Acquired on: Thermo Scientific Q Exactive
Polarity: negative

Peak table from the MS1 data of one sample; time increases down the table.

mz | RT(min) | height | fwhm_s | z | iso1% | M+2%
208.020 | 13.86 | 9.0e4 | 10 | - | - | -
415.141 | 13.86 | 8.0e4 | 16 | - | - | -
161.994 | 13.86 | 6.3e4 | 10 | - | - | -
356.977 | 13.86 | 6.0e4 | 16 | - | - | -
202.003 | 13.86 | 5.8e4 | 16 | - | - | -
268.041 | 13.86 | 5.2e4 | 10 | - | - | -
243.953 | 13.86 | 5.2e4 | 10 | - | - | -
186.026 | 13.86 | 4.5e4 | 13 | - | - | -
201.906 | 13.86 | 4.3e4 | 13 | - | - | -
314.930 | 13.88 | 3.6e5 | 16 | - | - | -
159.970 | 13.88 | 2.7e5 | 13 | - | - | -
203.960 | 13.88 | 2.3e5 | 13 | - | - | -
203.023 | 13.88 | 2.0e5 | 37 | - | - | -
116.968 | 13.88 | 1.5e5 | 14 | - | - | -
355.977 | 13.88 | 5.8e4 | 43 | - | - | -
246.047 | 13.88 | 4.9e4 | 13 | - | - | -
273.883 | 13.90 | 3.2e5 | 9 | - | - | -
196.902 | 13.90 | 3.1e5 | 14 | - | - | -
223.984 | 13.90 | 2.4e5 | 14 | - | - | -
116.888 | 13.90 | 1.8e5 | 31 | - | - | -
196.904 | 13.90 | 1.7e5 | 17 | - | - | -
284.919 | 13.90 | 1.4e5 | 18 | - | - | -
274.879 | 13.90 | 9.4e4 | 7 | - | - | -
393.101 | 13.90 | 4.7e4 | 13 | - | - | -
238.000 | 13.93 | 1.1e5 | 6 | - | - | -
134.944 | 13.93 | 1.0e5 | 17 | - | - | -
358.840 | 13.93 | 8.1e4 | 11 | - | - | -
188.905 | 13.93 | 6.3e4 | 53 | - | - | -
112.937 | 13.93 | 6.0e4 | 18 | - | - | -
357.949 | 13.93 | 4.0e4 | 10 | - | - | -
336.858 | 13.95 | 3.3e5 | 10 | - | - | -
88.988 | 13.95 | 2.7e5 | 14 | - | - | -
118.942 | 13.95 | 2.0e5 | 13 | - | - | -
122.024 | 13.95 | 9.1e4 | 34 | - | - | -
176.933 | 13.95 | 8.9e4 | 7 | - | - | -
254.949 | 13.95 | 8.8e4 | 8 | - | - | -
227.830 | 13.95 | 8.7e4 | 13 | - | - | -
492.879 | 13.95 | 7.7e4 | 8 | - | - | -
106.041 | 13.95 | 7.4e4 | 8 | - | - | -
171.910 | 13.95 | 5.4e4 | 11 | - | - | -
528.949 | 13.95 | 4.9e4 | 7 | - | - | -
261.835 | 13.97 | 3.8e5 | 7 | - | - | -
195.926 | 13.97 | 3.4e5 | 7 | - | - | -
143.915 | 13.97 | 3.3e5 | 16 | - | - | -
257.845 | 13.97 | 2.6e5 | 6 | - | - | -
314.877 | 13.97 | 2.6e5 | 7 | - | - | -
178.963 | 13.97 | 2.2e5 | 11 | - | - | -
79.957 | 13.97 | 2.2e5 | 8 | - | - | -
276.842 | 13.97 | 2.0e5 | 6 | - | - | -
175.937 | 13.97 | 1.6e5 | 7 | - | - | -
218.905 | 13.97 | 1.6e5 | 10 | - | - | -
254.894 | 13.97 | 1.5e5 | 6 | - | - | -
330.841 | 13.97 | 1.3e5 | 7 | - | - | -
176.916 | 13.97 | 1.2e5 | 6 | - | - | -
198.883 | 13.97 | 1.2e5 | 7 | - | - | -
274.862 | 13.97 | 1.1e5 | 7 | - | - | -
134.844 | 13.97 | 1.0e5 | 21 | - | - | -
180.882 | 13.97 | 9.5e4 | 7 | - | - | -
292.895 | 13.97 | 9.1e4 | 7 | - | - | -
178.950 | 13.97 | 8.9e4 | 10 | - | - | -
314.864 | 13.97 | 7.9e4 | 7 | - | - | -
434.825 | 13.97 | 7.5e4 | 7 | - | - | -
98.924 | 13.97 | 5.5e4 | 6 | - | - | -
318.149 | 13.97 | 5.0e4 | 11 | - | - | -
470.896 | 13.97 | 4.9e4 | 6 | - | - | -
180.890 | 13.97 | 4.2e4 | 7 | - | - | -
316.872 | 13.97 | 4.2e4 | 7 | - | - | -
198.881 | 14.00 | 1.8e5 | 8 | - | - | -
157.087 | 14.00 | 1.0e5 | 284 | - | - | -
248.973 | 14.00 | 8.8e4 | 142 | - | - | -
156.926 | 14.00 | 8.0e4 | 7 | - | - | -
409.001 | 14.00 | 4.8e4 | 8 | - | - | -
338.854 | 14.00 | 4.4e4 | 8 | - | - | -
224.835 | 14.00 | 4.1e4 | 10 | - | - | -
187.905 | 14.00 | 4.0e4 | 18 | - | - | -
232.883 | 14.00 | 4.0e4 | 13 | - | - | -
74.988 | 14.00 | 3.9e4 | 45 | - | - | -
451.116 | 14.02 | 3.2e5 | 11 | - | - | -
133.014 | 14.02 | 2.0e5 | 17 | - | - | -
320.827 | 14.02 | 1.6e5 | 8 | - | - | -
254.911 | 14.02 | 1.4e5 | 8 | - | - | -
292.836 | 14.02 | 1.3e5 | 10 | - | - | -
314.829 | 14.02 | 9.9e4 | 7 | - | - | -
318.827 | 14.02 | 9.8e4 | 8 | - | - | -
317.828 | 14.02 | 9.2e4 | 8 | - | - | -
159.893 | 14.02 | 7.4e4 | 7 | - | - | -
322.829 | 14.02 | 6.9e4 | 6 | - | - | -
319.828 | 14.02 | 5.3e4 | 8 | - | - | -
316.827 | 14.02 | 4.6e4 | 7 | - | - | -
450.113 | 14.02 | 4.6e4 | 8 | - | - | -
217.853 | 14.05 | 2.3e5 | 8 | - | - | -
116.888 | 14.05 | 1.3e5 | 18 | - | - | -
85.999 | 14.05 | 1.3e5 | 94 | - | - | -
238.891 | 14.05 | 1.2e5 | 13 | - | - | -
214.859 | 14.05 | 1.1e5 | 8 | - | - | -
309.856 | 14.05 | 1.0e5 | 6 | - | - | -
310.855 | 14.05 | 9.7e4 | 6 | - | - | -
134.845 | 14.05 | 8.3e4 | 16 | - | - | -
336.878 | 14.05 | 8.2e4 | 11 | - | - | -
306.857 | 14.05 | 8.1e4 | 6 | - | - | -
372.808 | 14.05 | 7.7e4 | 7 | - | - | -
348.902 | 14.05 | 6.7e4 | 8 | - | - | -
178.844 | 14.05 | 6.5e4 | 11 | - | - | -
260.873 | 14.05 | 6.1e4 | 13 | - | - | -
343.933 | 14.05 | 5.3e4 | 11 | - | - | -
311.856 | 14.05 | 5.1e4 | 6 | - | - | -
271.925 | 14.05 | 4.4e4 | 8 | - | - | -
218.942 | 14.07 | 3.2e5 | 10 | - | - | -
166.014 | 14.07 | 2.3e5 | 18 | - | - | -
285.001 | 14.07 | 2.1e5 | 9 | 1 | 11 | -
274.879 | 14.07 | 2.0e5 | 7 | - | - | -
312.855 | 14.07 | 1.8e5 | 6 | - | - | -
350.860 | 14.07 | 1.4e5 | 7 | - | - | -
176.895 | 14.07 | 1.3e5 | 7 | - | - | -
270.888 | 14.07 | 1.2e5 | 7 | - | - | -
200.945 | 14.07 | 1.1e5 | 14 | - | - | -
218.852 | 14.07 | 6.8e4 | 6 | - | - | -
177.903 | 14.07 | 6.7e4 | 13 | - | - | -
173.009 | 14.07 | 6.7e4 | 9 | - | - | -
316.890 | 14.07 | 6.6e4 | 14 | - | - | -
314.857 | 14.07 | 6.3e4 | 7 | - | - | -
340.796 | 14.07 | 5.9e4 | 6 | - | - | -
175.024 | 14.07 | 5.5e4 | 6 | - | - | -
181.937 | 14.07 | 5.3e4 | 13 | - | - | -
219.942 | 14.07 | 5.2e4 | 7 | - | - | -
75.029 | 14.07 | 4.5e4 | 54 | - | - | -
314.930 | 14.09 | 4.3e5 | 9 | 1 | 19 | -
238.870 | 14.09 | 3.1e5 | 7 | - | - | -
162.893 | 14.09 | 2.8e5 | 14 | - | - | -
237.871 | 14.09 | 2.7e5 | 7 | - | - | -
196.904 | 14.09 | 2.5e5 | 9 | - | - | -
234.872 | 14.09 | 2.4e5 | 7 | - | - | -
217.976 | 14.09 | 2.3e5 | 6 | - | - | -
159.970 | 14.09 | 2.0e5 | 6 | - | - | -
160.892 | 14.09 | 1.9e5 | 13 | - | - | -
100.933 | 14.09 | 1.6e5 | 7 | - | - | -
284.919 | 14.09 | 1.5e5 | 9 | - | - | -
173.986 | 14.09 | 1.4e5 | 7 | - | - | -
239.871 | 14.09 | 1.4e5 | 7 | - | - | -
242.872 | 14.09 | 1.4e5 | 9 | - | - | -
100.926 | 14.09 | 1.4e5 | 28 | - | - | -
203.960 | 14.09 | 1.3e5 | 7 | - | - | -
155.976 | 14.09 | 1.1e5 | 6 | - | - | -
138.890 | 14.09 | 8.7e4 | 24 | - | - | -
132.030 | 14.09 | 7.8e4 | 11 | - | - | -
356.977 | 14.09 | 7.4e4 | 10 | - | - | -
113.926 | 14.09 | 7.3e4 | 9 | - | - | -
141.960 | 14.09 | 6.9e4 | 6 | - | - | -
303.997 | 14.09 | 6.2e4 | 23 | - | - | -
156.998 | 14.09 | 5.6e4 | 6 | - | - | -
97.931 | 14.09 | 5.3e4 | 31 | - | - | -
181.009 | 14.09 | 5.2e4 | 9 | - | - | -
393.101 | 14.09 | 5.1e4 | 7 | - | - | -
162.913 | 14.09 | 4.6e4 | 13 | - | - | -
278.000 | 14.12 | 3.4e5 | 6 | - | - | -
132.923 | 14.12 | 2.6e5 | 13 | - | - | -
248.072 | 14.12 | 2.1e5 | 9 | - | - | -
416.145 | 14.12 | 1.9e5 | 10 | - | - | -
156.894 | 14.12 | 1.6e5 | 11 | - | - | -
159.893 | 14.12 | 1.5e5 | 14 | - | - | -
234.958 | 14.12 | 1.5e5 | 10 | - | - | -
320.047 | 14.12 | 1.1e5 | 7 | - | - | -
164.895 | 14.12 | 1.1e5 | 14 | - | - | -
161.894 | 14.12 | 9.8e4 | 11 | - | - | -
193.910 | 14.12 | 9.4e4 | 64 | - | - | -
158.893 | 14.12 | 8.9e4 | 13 | - | - | -
200.054 | 14.12 | 7.2e4 | 10 | - | - | -
204.904 | 14.12 | 4.9e4 | 18 | - | - | -
221.053 | 14.12 | 4.8e4 | 9 | - | - | -
150.889 | 14.12 | 4.3e4 | 17 | - | - | -
146.966 | 14.14 | 2.4e5 | 6 | - | - | -
158.993 | 14.14 | 8.9e4 | 9 | - | - | -
231.060 | 14.14 | 7.1e4 | 9 | - | - | -
217.029 | 14.14 | 6.8e4 | 6 | - | - | -
245.075 | 14.14 | 6.7e4 | 9 | - | - | -
292.016 | 14.14 | 6.4e4 | 6 | - | - | -
232.979 | 14.14 | 4.6e4 | 11 | - | - | -
276.874 | 14.14 | 4.4e4 | 11 | - | - | -
179.132 | 14.14 | 4.2e4 | 7 | - | - | -
161.045 | 14.16 | 3.4e5 | 9 | - | - | -
286.177 | 14.16 | 2.3e5 | 11 | 1 | 15 | -
215.033 | 14.16 | 2.3e5 | 6 | - | - | -
189.013 | 14.16 | 1.5e5 | 6 | - | - | -
194.937 | 14.16 | 4.3e4 | 23 | - | - | -
127.040 | 14.16 | 4.0e4 | 269 | - | - | -
290.119 | 14.19 | 2.6e5 | 7 | - | - | -
304.134 | 14.19 | 1.8e5 | 7 | - | - | -
159.023 | 14.19 | 9.1e4 | 16 | - | - | -
104.069 | 14.19 | 7.7e4 | 6 | - | - | -
116.970 | 14.19 | 7.2e4 | 9 | - | - | -
125.024 | 14.19 | 6.1e4 | 9 | - | - | -
118.092 | 14.19 | 5.3e4 | 9 | - | - | -
247.033 | 14.21 | 1.4e5 | 11 | - | - | -
277.033 | 14.21 | 4.1e4 | 9 | - | - | -
458.191 | 14.24 | 2.0e5 | 11 | - | - | -
261.049 | 14.24 | 1.6e5 | 11 | - | - | -
472.207 | 14.24 | 1.6e5 | 11 | - | - | -
198.897 | 14.24 | 1.5e5 | 17 | - | - | -
280.043 | 14.24 | 7.1e4 | 23 | - | - | -
200.892 | 14.24 | 4.9e4 | 11 | - | - | -
